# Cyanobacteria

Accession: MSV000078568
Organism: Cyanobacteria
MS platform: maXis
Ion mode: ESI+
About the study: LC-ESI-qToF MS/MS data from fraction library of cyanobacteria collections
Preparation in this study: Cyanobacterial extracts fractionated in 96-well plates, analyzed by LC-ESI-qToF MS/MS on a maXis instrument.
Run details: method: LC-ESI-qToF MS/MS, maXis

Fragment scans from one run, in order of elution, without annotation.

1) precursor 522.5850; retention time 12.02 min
(184.8844 68) (216.9193 29) (226.9512 92) (268.2945 29) (270.3159 76) (271.3168 56) (282.2722 31) (320.8621 55) (323.1894 31) (330.8366 63) (351.9481 31) (355.6808 42) (370.3703 35) (386.9864 29) (388.8499 30) (388.9427 29) (417.2386 34) (434.9537 29) (456.8300 44) (479.9715 31) (481.5425 31) (486.2361 42) (506.5316 46) (507.5311 29) (519.5280 31) (519.5605 41) (520.3177 29) (520.5754 100)

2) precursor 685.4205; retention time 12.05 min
(158.9632 27) (182.0842 24) (184.8893 18) (226.9494 100) (352.8374 23) (362.9242 19) (379.9041 20) (380.9218 22) (400.3537 28) (401.0071 25) (420.8863 20) (430.9035 33) (447.9063 22) (465.6981 21) (498.9030 38) (515.8812 23) (522.1496 26) (665.4513 21) (683.7105 14)

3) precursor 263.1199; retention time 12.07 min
(108.0819 12) (148.1130 14) (168.0351 11) (219.8553 18) (236.1174 9) (242.8691 8) (253.0515 10) (259.1704 9) (260.2834 11) (261.0290 9) (261.1302 100)

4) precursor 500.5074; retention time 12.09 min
(156.1399 3) (158.9629 11) (162.9425 3) (184.8876 4) (226.9508 100) (227.9561 7) (230.9377 6) (272.3265 3) (287.0277 3) (294.9408 4) (362.9251 11) (362.9743 3) (363.9295 4) (416.0043 3) (420.6982 4) (430.8422 3) (430.9207 5) (462.2690 3) (495.5682 4) (497.2533 3) (497.5754 8) (498.5146 3) (498.5769 8) (498.8125 4) (498.8924 5) (500.5141 11)

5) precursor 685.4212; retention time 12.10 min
(160.9705 41) (168.1050 54) (186.1275 51) (226.9483 100) (263.0172 45) (314.1973 43) (319.0600 45) (320.8802 41) (362.9211 72) (379.9040 36) (395.2339 35) (418.7985 40) (430.9111 52) (447.9016 36) (480.9065 41) (530.9155 41) (552.3475 35) (593.6533 36) (598.7319 48) (619.0744 37) (620.5362 40) (634.8704 28) (658.4121 35) (664.5037 38) (680.7795 46) (683.6180 36)

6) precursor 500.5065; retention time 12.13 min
(158.9641 24) (184.8923 6) (226.9513 100) (227.9575 7) (228.9510 6) (262.8635 6) (268.9587 6) (277.0022 7) (286.3148 9) (294.9348 14) (295.9458 11) (296.9361 8) (320.8579 7) (344.3556 6) (362.9230 19) (363.9055 6) (363.9359 6) (430.9128 6) (458.3630 6) (496.5830 11) (497.5813 10) (500.5130 43)

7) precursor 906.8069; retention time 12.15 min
(146.1105 9) (158.9616 17) (172.1219 8) (226.9491 100) (228.9498 9) (271.0416 8) (292.9602 8) (294.9346 21) (361.0136 9) (362.9236 38) (373.2974 8) (430.9108 30) (494.5722 8) (498.2751 8) (498.8959 17) (608.4622 8) (633.8491 8) (634.8727 15) (661.3663 8) (702.8552 27) (770.8445 20) (770.9341 8) (771.8468 15) (813.7751 9) (838.8262 8) (903.5523 12) (904.5494 10) (906.7981 17)

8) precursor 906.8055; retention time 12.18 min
(158.9621 18) (184.8906 9) (226.9500 100) (227.9684 9) (228.9556 8) (249.9102 7) (294.9385 12) (329.2426 8) (342.1295 10) (362.9296 30) (430.9131 17) (441.1142 9) (498.8994 18) (502.8925 9) (549.2575 7) (566.8906 12) (583.9240 9) (605.9688 13) (632.6052 9) (634.8746 21) (648.9188 9) (661.2950 11) (702.8651 18) (770.8452 27) (838.8389 13) (874.5597 8) (902.6166 9) (904.3995 7)

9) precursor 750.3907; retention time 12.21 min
(158.9604 12) (226.9497 27) (243.9495 7) (252.0960 8) (315.1958 7) (362.9209 14) (388.8526 7) (411.2192 6) (430.9177 11) (460.8018 7) (463.2190 7) (572.2533 7) (616.2780 7) (617.0936 7) (634.8812 7) (685.4276 7) (686.9353 10) (693.3484 12) (695.3425 10) (709.3791 100) (710.3812 60) (711.3817 80) (712.3734 31) (713.3782 9) (746.4791 7) (746.8482 16) (747.8580 12) (748.5851 9)

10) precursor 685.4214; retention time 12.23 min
(144.1406 23) (221.0816 17) (226.9507 100) (298.9200 16) (311.9392 17) (327.0044 15) (362.9240 24) (364.9447 18) (378.9086 16) (379.9192 21) (393.4860 22) (400.2624 17) (430.9097 21) (447.9353 23) (457.1774 16) (467.4998 17) (480.2727 16) (498.9305 23) (499.0832 20) (517.0368 20) (566.8951 32) (614.7227 16) (673.1860 18) (679.1276 16) (681.9626 20) (682.5789 21) (683.2002 27) (683.4349 30)

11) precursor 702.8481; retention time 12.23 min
(107.0517 6) (148.1105 7) (158.9377 7) (158.9625 31) (226.9504 75) (227.9677 7) (228.9651 8) (242.9216 6) (267.0085 6) (295.9473 7) (345.1599 13) (362.9276 22) (363.9248 7) (398.4446 10) (402.2399 7) (417.1942 7) (430.9130 100) (431.9167 8) (432.9133 14) (447.8963 8) (494.5646 9) (498.9001 22) (508.3838 7) (566.8881 13) (567.8886 12) (634.8757 10) (700.6289 9) (702.8475 8)

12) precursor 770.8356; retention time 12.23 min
(108.0845 5) (117.0528 6) (148.1153 5) (158.9629 20) (166.0516 5) (226.9501 100) (228.9585 7) (243.9402 5) (263.1159 5) (268.2621 5) (295.9302 5) (347.1666 5) (362.9255 23) (430.9130 30) (431.9150 5) (453.5163 5) (487.2816 5) (496.5962 6) (498.9055 31) (500.3735 6) (501.0995 5) (566.8873 17) (567.8891 8) (634.8748 12) (657.3743 6) (701.5934 5) (767.5901 5) (768.7817 7)

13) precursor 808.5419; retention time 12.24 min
(146.1170 100) (146.1439 5) (147.0919 6) (147.1192 18) (150.1324 4) (158.9645 6) (208.0967 4) (226.9518 20) (258.9715 4) (264.2705 4) (291.1901 4) (326.8820 4) (362.9271 6) (379.9270 5) (430.9049 6) (432.9158 4) (485.3722 3) (495.2665 3) (498.8991 6) (500.8990 3) (507.1280 4) (534.8749 4) (540.8880 5) (568.9016 3) (574.8513 3) (669.1597 4) (743.0681 4) (774.5374 3)

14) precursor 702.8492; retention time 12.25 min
(90.9769 8) (158.9640 29) (159.9665 7) (200.9492 8) (226.9503 100) (227.9544 9) (265.9716 7) (289.0977 11) (291.1218 6) (298.9162 6) (304.1697 7) (345.1569 8) (362.9231 29) (380.1335 7) (430.9153 84) (431.9064 7) (439.1937 11) (439.2229 8) (457.2859 7) (495.2615 8) (498.9008 35) (566.8906 25) (567.8897 14) (569.8936 6) (663.4510 8) (673.7327 8) (699.6411 8) (700.6176 8)

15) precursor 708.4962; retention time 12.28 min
(158.9626 9) (226.9486 7) (289.0988 7) (294.9308 10) (327.0830 6) (362.9332 6) (383.1410 7) (418.2045 6) (439.1999 22) (440.2016 12) (495.1771 6) (495.2639 100) (496.2675 30) (507.8670 6) (551.3297 79) (551.4052 6) (552.3269 19) (566.8896 11) (591.3062 6) (607.3885 30) (608.3902 6) (661.6720 6) (663.4521 42) (664.4571 25) (666.4590 10) (673.4070 6) (705.4341 15) (706.4645 8)

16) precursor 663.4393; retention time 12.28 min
(90.9769 12) (116.0642 14) (184.0310 12) (225.0766 13) (226.9492 24) (227.9554 12) (252.8745 22) (268.3105 13) (276.2187 13) (294.9481 12) (308.1048 14) (362.9256 23) (363.9297 14) (383.1478 24) (430.9134 22) (439.2028 98) (441.2133 12) (495.2645 100) (496.2651 57) (497.2640 18) (498.9019 23) (551.3260 36) (607.3853 38) (608.3915 24) (646.6455 15) (660.6234 20) (661.4642 35) (661.5222 17)

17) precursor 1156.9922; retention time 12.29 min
(129.0874 4) (158.9658 5) (216.9233 5) (226.9517 23) (258.2669 4) (335.2288 5) (362.9223 12) (389.2250 7) (411.8687 5) (430.9067 12) (447.9167 5) (492.5409 6) (494.4953 4) (494.5648 100) (495.3366 5) (495.5683 50) (496.3008 5) (496.5455 7) (496.5746 13) (498.9000 23) (515.8990 6) (661.1959 5) (685.4326 13) (686.4487 5) (812.6955 7) (905.2740 5) (1013.7220 5) (1097.8513 5)

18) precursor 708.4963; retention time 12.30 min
(133.0956 5) (149.1266 6) (158.9600 10) (159.9677 6) (377.4055 6) (383.1433 11) (384.1538 7) (401.2354 7) (402.2305 8) (439.2022 32) (440.2042 15) (495.2637 100) (496.2674 48) (497.2658 7) (551.3253 61) (552.3284 22) (607.3821 16) (608.3892 11) (663.2486 6) (663.4490 52) (664.4534 43) (665.4573 20) (666.4594 6) (704.4254 10) (705.4271 9) (706.4119 8) (706.4871 6) (708.5057 89)

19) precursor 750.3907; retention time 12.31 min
(685.4335 29) (686.4370 11) (687.4247 3) (693.3494 3) (694.3527 3) (695.3471 4) (709.3787 100) (710.3820 53) (711.3791 59) (712.3781 20) (713.3816 4)

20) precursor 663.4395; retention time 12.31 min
(158.9625 9) (226.9519 12) (227.9579 11) (264.2664 7) (265.2753 6) (296.3060 6) (327.0732 6) (362.9279 26) (383.1349 9) (430.9077 21) (439.2022 44) (440.2076 21) (456.8338 6) (495.2627 68) (496.2655 26) (497.2588 9) (498.9393 11) (510.5697 7) (524.8122 6) (547.7557 6) (551.3289 12) (553.3427 13) (607.3911 38) (609.3914 10) (619.7148 6) (660.4937 7) (661.4550 15) (663.4492 100)

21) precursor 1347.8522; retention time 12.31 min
(158.9598 5) (226.9483 6) (282.8904 4) (431.9358 3) (498.8837 6) (628.5060 3) (634.8771 7) (636.9169 4) (670.1094 4) (685.3677 4) (685.4344 100) (686.4370 52) (687.4380 16) (688.4617 3) (702.8594 4) (788.7355 3) (809.6498 3) (825.4022 3) (974.8541 3) (1042.8619 3) (1344.4338 4)

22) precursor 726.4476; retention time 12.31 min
(685.4343 100) (686.4364 39) (687.4395 11)

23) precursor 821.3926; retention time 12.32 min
(123.0404 6) (156.1467 6) (157.0946 7) (158.9658 7) (160.1061 12) (161.1051 16) (162.1052 6) (169.0033 7) (226.9503 29) (282.1711 6) (314.9616 6) (326.9996 6) (362.9245 8) (416.0024 6) (430.9157 11) (434.8986 7) (447.9116 6) (453.1545 6) (488.3261 7) (490.8761 6) (551.3204 6) (627.7128 6) (646.7648 6) (685.4302 100) (686.4348 54) (687.4401 16) (688.4415 10) (795.5025 6)

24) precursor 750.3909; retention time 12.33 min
(685.4296 13) (686.4357 8) (709.3765 100) (710.3792 41) (711.3765 44) (712.3774 21)

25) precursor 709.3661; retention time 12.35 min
(67.0824 5) (226.9489 20) (243.9403 5) (289.1007 4) (346.1626 7) (362.9202 6) (439.1989 16) (440.2106 10) (466.5219 5) (495.2649 41) (496.2666 30) (497.2641 5) (514.8674 4) (551.3236 33) (552.3302 17) (607.3913 18) (608.3972 6) (663.4509 100) (663.6127 5) (664.4556 54) (665.4591 21) (666.4603 6) (687.4662 6) (705.4296 12) (705.7282 5) (705.8007 5) (706.4232 10) (707.4279 6)

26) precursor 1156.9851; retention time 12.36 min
(226.9483 29) (329.2459 8) (362.9259 16) (392.1711 8) (430.9151 7) (438.1673 7) (447.9107 6) (492.5136 12) (494.5610 100) (495.5643 52) (496.5675 12) (498.8980 6) (651.8519 6) (687.4395 7) (702.8417 5) (720.8483 6) (728.4565 7) (762.8306 7) (809.5084 6) (1017.2786 7) (1042.2196 6) (1076.8046 5)

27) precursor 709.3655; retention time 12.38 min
(134.9855 6) (147.1164 11) (158.9617 7) (202.9915 7) (226.9504 21) (294.9375 6) (345.1631 11) (346.1619 8) (362.1399 8) (430.9121 17) (439.2039 11) (469.9254 7) (495.2627 27) (496.2719 31) (498.8930 7) (551.3280 15) (607.3809 17) (651.8646 14) (657.8381 6) (663.4530 100) (664.4551 44) (665.4612 7) (705.4277 19) (706.4344 13) (707.4290 13) (707.4672 9) (707.4775 10) (707.5805 7)

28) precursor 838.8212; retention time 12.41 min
(158.9626 34) (177.1386 7) (178.1069 7) (207.9614 7) (226.9499 100) (227.9568 7) (228.9529 12) (252.0040 8) (292.9584 8) (294.9373 11) (320.8639 11) (336.9328 6) (362.9274 29) (370.1987 7) (430.9150 24) (465.2167 8) (492.2494 6) (492.7883 7) (498.8951 11) (566.8878 17) (567.8912 10) (634.8808 26) (689.4354 7) (702.8609 25) (770.8555 7) (771.8409 12) (836.8915 9) (837.2004 11)

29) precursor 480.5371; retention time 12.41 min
(158.9665 55) (208.9471 60) (226.2516 60) (230.2419 76) (270.3128 63) (272.9634 56) (282.3221 79) (294.9308 63) (438.3097 64) (478.4932 100) (478.5063 82) (478.5218 87)

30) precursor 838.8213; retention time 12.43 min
(135.0710 7) (158.9657 24) (158.9977 7) (159.9705 6) (191.0219 6) (200.9407 7) (226.9506 100) (228.9565 8) (242.2826 6) (294.9376 6) (336.9336 7) (352.8894 7) (362.9218 16) (379.9354 7) (430.9115 26) (469.9337 8) (498.3090 8) (499.8987 7) (566.8908 38) (567.8944 9) (634.8719 16) (669.2144 7) (685.4536 7) (702.8657 16) (703.8522 10) (770.8440 13) (837.1964 8) (838.8217 17)

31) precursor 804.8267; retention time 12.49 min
(106.9148 10) (139.1252 10) (146.1189 87) (147.1202 9) (158.9645 8) (221.1074 9) (226.9533 100) (227.9518 8) (294.9479 15) (362.9272 40) (364.9521 9) (430.9175 72) (431.9315 13) (498.9044 13) (522.6099 9) (531.8737 9) (566.8862 22) (566.8952 12) (568.9001 12) (634.8801 11) (651.8959 9) (661.4797 8) (667.8067 8) (669.1755 9) (676.8951 9) (702.8643 12) (801.6873 12) (802.0775 18)

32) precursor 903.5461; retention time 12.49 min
(102.0064 8) (136.1201 10) (158.9712 13) (216.9374 7) (226.9525 100) (294.2816 7) (294.9387 16) (295.9399 8) (347.2774 7) (362.9279 35) (371.1685 6) (430.9174 23) (431.9222 10) (460.2143 6) (498.9028 17) (520.2553 8) (548.2923 10) (566.8832 8) (576.2639 6) (605.2999 8) (627.5814 7) (634.8910 26) (663.3137 9) (701.0677 7) (702.8643 25) (765.8229 6) (770.8526 14) (838.8486 8)
